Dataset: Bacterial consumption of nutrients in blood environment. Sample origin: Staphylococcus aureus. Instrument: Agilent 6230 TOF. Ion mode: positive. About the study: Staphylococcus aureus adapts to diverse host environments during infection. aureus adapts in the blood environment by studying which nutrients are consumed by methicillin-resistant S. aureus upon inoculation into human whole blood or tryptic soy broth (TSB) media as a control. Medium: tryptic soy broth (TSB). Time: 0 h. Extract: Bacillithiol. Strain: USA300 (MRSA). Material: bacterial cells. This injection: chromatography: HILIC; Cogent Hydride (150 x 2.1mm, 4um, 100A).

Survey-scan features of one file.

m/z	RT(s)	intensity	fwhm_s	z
423.234	403	7.5e3	11	-
159.154	403	7.2e3	7	-
209.155	404	3.0e4	8	-
307.167	404	2.6e4	6	-
202.137	404	1.4e4	7	-
224.179	404	1.3e4	7	-
222.156	404	1.3e4	7	-
434.258	404	1.3e4	11	-
97.075	404	9.3e3	8	-
405.975	404	9.2e3	7	-
473.960	404	8.8e3	7	-
261.179	405	2.2e4	6	-
155.153	405	1.6e4	5	-
137.108	405	1.5e4	9	-
540.319	405	1.1e4	13	-
128.142	406	2.4e4	7	-
135.093	406	2.0e4	11	-
55.029	406	1.7e4	15	-
338.198	406	7.3e3	5	-
400.314	407	1.2e4	87	-
540.214	409	1.1e4	14	-
484.152	409	7.5e3	12	-
540.893	410	1.3e4	130	-
356.286	410	7.9e3	17	-
385.296	411	1.8e4	84	-
147.078	411	1.3e4	22	-
114.126	411	8.5e3	16	-
341.268	412	1.2e4	80	-
73.075	412	9.4e3	75	-
86.096	412	9.3e3	13	-
559.520	413	3.0e4	75	-
619.440	413	1.1e4	135	-
273.170	413	9.6e3	72	-
269.112	413	9.6e3	23	-
587.551	413	8.0e3	75	1
181.143	414	8.0e3	64	-
676.866	414	7.1e3	127	-
322.192	416	8.0e3	15	-
80.049	417	1.6e4	12	-
458.378	417	8.6e3	20	-
472.906	418	8.3e3	129	-
108.080	422	2.4e4	35	-
216.198	423	9.0e3	76	-
1144.777	423	7.2e3	73	-
1110.785	424	2.7e4	78	-
1178.771	424	2.3e4	77	-
241.021	424	1.4e4	155	-
335.970	425	1.8e4	83	-
267.982	425	1.8e4	80	-
431.922	425	7.9e3	83	1
217.008	426	2.8e4	127	-
575.417	426	1.2e4	163	-
284.996	426	9.6e3	82	-
352.983	426	9.5e3	83	-
771.858	426	7.2e3	82	-
430.240	427	3.1e4	18	2
464.230	427	1.4e4	15	2
362.247	427	1.1e4	14	2
1042.798	428	3.0e4	79	-
532.216	428	2.2e4	15	2
396.242	428	1.5e4	15	2
115.086	428	1.5e4	77	-
566.210	428	1.4e4	13	2
905.456	428	1.1e4	14	1
179.096	429	2.1e4	133	-
501.377	430	8.3e3	186	-
1076.791	430	8.0e3	73	-
839.844	430	7.9e3	79	-
431.239	430	7.5e3	9	-
227.958	431	9.7e3	83	-
258.036	432	1.3e4	136	-
116.102	436	1.7e4	20	-
193.099	436	7.3e3	28	-
872.833	436	7.2e3	76	-
1008.805	438	8.0e3	75	-
488.365	439	8.1e3	155	-
458.381	441	9.0e3	28	-
369.276	442	7.9e3	5	-
269.109	444	9.9e3	19	-
174.035	445	8.7e3	162	-
322.194	448	8.6e3	31	-
974.812	450	3.4e4	80	-
940.818	451	7.7e3	75	-
83.060	453	3.3e4	86	-
406.334	454	1.4e4	76	-
408.314	455	1.1e4	81	-
150.023	456	7.7e3	163	-
197.120	457	1.2e4	21	-
165.114	457	9.0e3	57	-
369.272	458	7.1e3	13	-
141.088	459	1.0e4	55	-
191.050	465	1.6e4	75	-
440.219	465	8.3e3	130	-
147.079	466	1.5e4	23	-
413.317	471	1.1e4	31	-
250.182	471	7.6e3	76	-
466.336	471	7.2e3	33	-
295.156	472	1.1e4	76	-
229.143	472	8.7e3	82	-
143.154	472	7.1e3	52	-
90.091	474	1.8e4	44	-
215.129	474	1.4e4	75	-
538.393	475	1.9e4	74	-
197.118	475	1.3e4	19	-
948.812	475	9.1e3	86	-
167.095	475	8.3e3	26	-
553.375	475	7.7e3	50	-
322.192	476	8.0e3	18	-
541.247	477	8.7e3	69	-
369.285	477	8.6e3	9	-
880.826	477	8.4e3	86	-
1016.799	477	7.5e3	84	-
145.110	478	1.4e4	19	-
295.208	478	8.8e3	9	-
1084.786	478	7.5e3	84	-
202.183	479	3.5e4	19	1
413.321	479	1.1e4	14	1
524.391	479	7.4e3	17	-
608.880	480	1.5e4	131	-
744.853	480	8.7e3	126	-
523.411	482	8.8e3	13	-
525.389	482	8.2e3	16	-
654.476	483	2.2e4	12	1
178.136	483	1.8e4	13	-
458.380	486	8.6e3	30	-
322.186	486	7.7e3	5	-
219.208	493	7.9e3	24	-
547.996	494	2.7e4	18	1
461.114	494	2.4e4	16	1
96.078	494	1.6e4	29	-
819.943	494	1.4e4	18	1
1023.902	494	9.0e3	18	-
412.023	495	3.4e4	18	1
510.206	495	2.6e4	12	1
393.127	495	2.6e4	14	1
615.983	495	2.0e4	19	1
683.970	495	1.8e4	18	1
529.101	495	1.6e4	14	1
260.163	495	1.4e4	21	-
559.297	495	1.4e4	10	1
578.193	495	1.3e4	12	-
887.929	495	1.3e4	17	1
597.087	495	1.1e4	15	-
500.231	495	8.6e3	14	1
665.074	495	8.1e3	14	-
352.250	495	8.0e3	12	-
627.285	495	7.3e3	12	-
491.309	496	3.6e4	10	1
751.957	496	1.6e4	19	1
955.915	496	9.9e3	19	-
480.009	497	2.9e4	19	1
58.065	497	1.5e4	19	-
295.216	499	1.5e4	19	-
458.376	508	8.9e3	35	-
676.599	510	1.1e4	34	1
155.069	511	1.2e4	101	-
828.811	513	8.3e3	40	-
523.410	513	7.6e3	29	-
178.139	515	2.9e4	28	-
413.318	515	1.1e4	35	-
654.476	517	1.9e4	25	1
473.348	518	1.1e4	253	-
369.278	518	7.4e3	5	-
990.790	519	7.2e3	32	-
417.045	520	2.8e4	29	1
538.384	520	1.2e4	16	-
399.249	520	1.0e4	21	-
83.054	520	9.5e3	6	-
718.840	520	7.8e3	33	-
263.186	520	7.7e3	18	-
355.285	521	2.7e4	27	1
553.373	521	2.5e4	14	1
409.191	521	1.4e4	26	1
265.181	521	1.2e4	25	-
556.864	521	1.1e4	36	-
147.072	521	7.9e3	15	-
537.398	522	2.9e4	19	-
189.055	522	1.7e4	14	-
353.126	522	1.3e4	24	-
575.486	522	1.0e4	18	-
514.879	522	1.0e4	35	-
624.851	522	9.7e3	38	-
854.816	522	9.3e3	32	-
447.146	522	9.1e3	18	-
405.116	522	7.9e3	12	-
207.063	523	2.9e4	161	-
559.521	523	1.5e4	18	1
358.984	523	1.2e4	27	-
482.278	523	1.2e4	21	-
269.108	523	1.1e4	48	-
322.189	523	8.3e3	32	-
215.129	524	1.2e4	19	-
98.008	524	1.0e4	16	-
406.333	524	9.7e3	20	-
295.156	524	9.3e3	24	-
293.175	524	7.8e3	18	-
415.296	524	7.7e3	20	-
371.261	524	7.4e3	8	-
155.063	525	1.7e4	16	-
446.892	525	1.3e4	34	-
83.055	525	1.2e4	24	-
692.837	525	1.0e4	40	-
416.050	525	9.4e3	27	-
760.824	525	8.7e3	130	-
360.983	525	8.1e3	28	-
922.802	525	8.0e3	28	-
896.798	525	7.5e3	35	-
229.143	526	1.2e4	26	-
341.266	526	8.6e3	25	-
786.828	526	7.9e3	31	-
322.193	526	7.4e3	12	-
964.784	526	7.2e3	35	-
458.381	527	9.5e3	56	-
166.094	527	7.9e3	39	-
582.866	528	8.8e3	30	-
133.006	529	1.3e4	152	-
751.956	536	1.1e4	17	-
819.943	536	8.6e3	18	-
887.930	537	7.2e3	18	-
461.114	538	2.0e4	15	1
615.983	538	1.5e4	18	-
578.193	538	1.3e4	14	-
547.996	539	2.2e4	17	1
341.115	539	1.2e4	18	-
597.087	539	1.2e4	13	-
292.021	539	7.6e3	15	-
58.065	540	2.9e4	17	-
393.128	540	2.7e4	15	1
627.283	540	1.6e4	10	1
529.102	540	1.6e4	14	1
683.970	540	1.2e4	18	-
390.208	540	1.1e4	12	1
458.197	540	1.0e4	11	-
733.061	540	7.0e3	12	-
412.023	541	3.2e4	17	1
510.206	541	3.1e4	14	1
480.009	541	2.9e4	17	-
352.249	541	2.0e4	10	-
96.078	541	1.7e4	23	-
260.163	541	1.5e4	20	-
221.189	541	1.2e4	18	-
276.118	541	1.1e4	13	-
500.231	541	1.0e4	15	1
665.074	541	8.7e3	14	-
360.008	541	7.5e3	17	-
224.033	542	1.4e4	17	-
1044.739	543	1.1e4	10	1
218.154	544	1.6e4	24	1
943.635	547	1.5e4	14	1
413.326	547	8.3e3	11	-
346.214	549	3.2e4	15	1
472.357	550	7.2e3	28	-
676.599	551	9.5e3	13	1
523.411	552	9.3e3	9	-
263.190	552	7.5e3	16	-
166.096	552	7.3e3	16	-
111.044	553	1.9e4	92	-
290.164	553	1.8e4	15	-
176.143	554	2.2e4	22	-
654.475	554	1.3e4	12	1
525.387	555	7.6e3	21	-
179.137	555	7.5e3	6	-
556.865	556	1.1e4	38	-
420.890	556	9.7e3	36	-
385.165	556	7.0e3	5	-
488.877	557	1.1e4	35	-
263.185	558	8.1e3	16	-
538.379	558	7.8e3	5	-
352.902	559	1.1e4	38	-
413.311	559	1.0e4	14	-
273.167	560	1.2e4	8	-
360.982	560	1.0e4	109	-
378.905	561	1.6e4	102	-
251.119	561	1.1e4	27	-
293.170	561	9.7e3	16	-
341.260	561	9.0e3	10	-
554.378	562	1.1e4	10	-
551.313	562	1.0e4	8	-
474.111	562	7.5e3	99	-
385.164	562	7.4e3	18	-
543.318	563	1.9e4	18	2
358.984	563	1.6e4	124	-
611.310	563	1.0e4	15	2
517.813	563	1.0e4	14	-
182.128	563	9.9e3	5	-
645.297	563	7.3e3	18	-
509.324	564	3.5e4	16	2
464.341	564	1.9e4	14	2
485.278	564	1.2e4	15	-
577.315	564	1.2e4	14	2
284.915	564	7.9e3	43	-
417.045	565	3.2e4	100	-
167.095	565	1.4e4	25	-
484.820	565	1.2e4	15	-
944.645	565	8.3e3	14	-
517.311	566	1.9e4	12	-
145.109	566	1.9e4	22	-
491.304	566	1.5e4	14	2
472.114	566	1.2e4	95	-
185.164	566	8.6e3	29	-
246.208	566	7.5e3	22	-
164.092	567	1.9e4	53	-
482.278	567	1.7e4	93	-
541.247	567	8.7e3	94	-
345.220	568	8.4e3	28	-
166.099	568	8.0e3	18	-
265.180	569	1.9e4	24	-
538.384	569	8.7e3	22	-
466.333	570	7.2e3	77	-
195.125	570	7.0e3	19	-
230.159	571	8.2e3	14	-
473.107	573	3.0e4	98	-
426.217	573	1.4e4	41	-
652.406	573	1.1e4	13	1
61.045	573	1.1e4	8	-
183.162	573	9.7e3	176	-
490.230	574	7.4e3	8	-
228.149	574	7.4e3	45	-
265.175	575	1.7e4	20	-
273.165	575	1.1e4	16	-
504.850	575	7.4e3	106	-
517.252	576	1.1e4	198	-
532.394	576	9.0e3	150	-
490.225	576	8.5e3	179	-
356.286	576	7.1e3	45	-
311.141	578	1.2e4	24	-
368.876	578	7.3e3	146	-
429.317	579	1.5e4	20	1
399.248	579	1.1e4	32	-
230.153	579	1.0e4	25	-
369.243	579	9.1e3	29	-
293.162	581	7.6e3	12	-
436.863	581	7.3e3	141	-
300.889	581	7.0e3	137	-
310.917	582	1.7e4	152	-
142.117	582	1.5e4	87	-
166.102	582	7.4e3	8	-
182.139	583	1.3e4	62	-
200.070	583	9.4e3	14	-
462.866	583	8.4e3	41	-
242.929	585	2.9e4	127	-
415.290	585	1.6e4	68	-
429.242	586	9.5e3	19	-
231.116	586	8.4e3	11	-
233.084	587	1.3e4	51	-
143.116	587	9.8e3	37	-
179.094	588	2.0e4	36	-
881.356	588	9.2e3	9	-
127.017	588	7.6e3	58	-
128.105	589	7.8e3	74	-
365.172	589	7.1e3	11	-
75.053	590	3.5e4	12	-
122.924	590	2.7e4	28	-
174.940	590	2.5e4	90	-
497.261	590	1.8e4	77	-
459.318	590	1.0e4	36	-
547.371	590	8.3e3	78	-
164.995	591	2.1e4	60	-
311.132	591	1.6e4	11	-
258.903	591	1.4e4	34	-
190.915	591	1.3e4	29	-
266.161	591	1.1e4	57	-
326.891	591	1.1e4	35	-
505.189	591	1.0e4	115	-
394.879	591	9.7e3	40	-
449.145	592	8.3e3	74	-
424.290	593	1.5e4	90	-
327.133	593	1.1e4	49	-
277.113	593	8.8e3	35	-
405.113	594	2.2e4	82	-
391.085	594	1.1e4	68	-
401.130	594	1.0e4	71	-
503.342	594	8.9e3	88	-
387.101	594	8.7e3	59	-
123.015	594	8.4e3	58	-
231.118	594	7.9e3	14	-
140.031	595	1.3e4	65	-
591.396	595	7.1e3	103	-
413.306	596	8.1e3	8	-
447.145	597	2.6e4	78	-
575.493	598	2.5e4	69	1
422.306	598	2.4e4	74	-
339.208	598	7.5e3	18	-
172.116	598	7.2e3	8	-
369.239	599	8.9e3	13	-
309.130	599	8.0e3	29	-
365.174	599	7.6e3	16	-
401.277	599	7.0e3	31	-
267.095	601	2.8e4	25	-
448.151	601	7.5e3	64	-
293.162	602	7.9e3	15	-
251.116	603	1.6e4	27	-
311.138	603	1.5e4	14	-
374.187	603	1.3e4	26	1
230.147	604	2.0e4	60	-
429.319	605	1.5e4	79	1
96.922	605	9.4e3	76	-
246.209	605	8.1e3	50	-
273.081	606	3.0e4	28	-
235.127	606	2.5e4	25	-
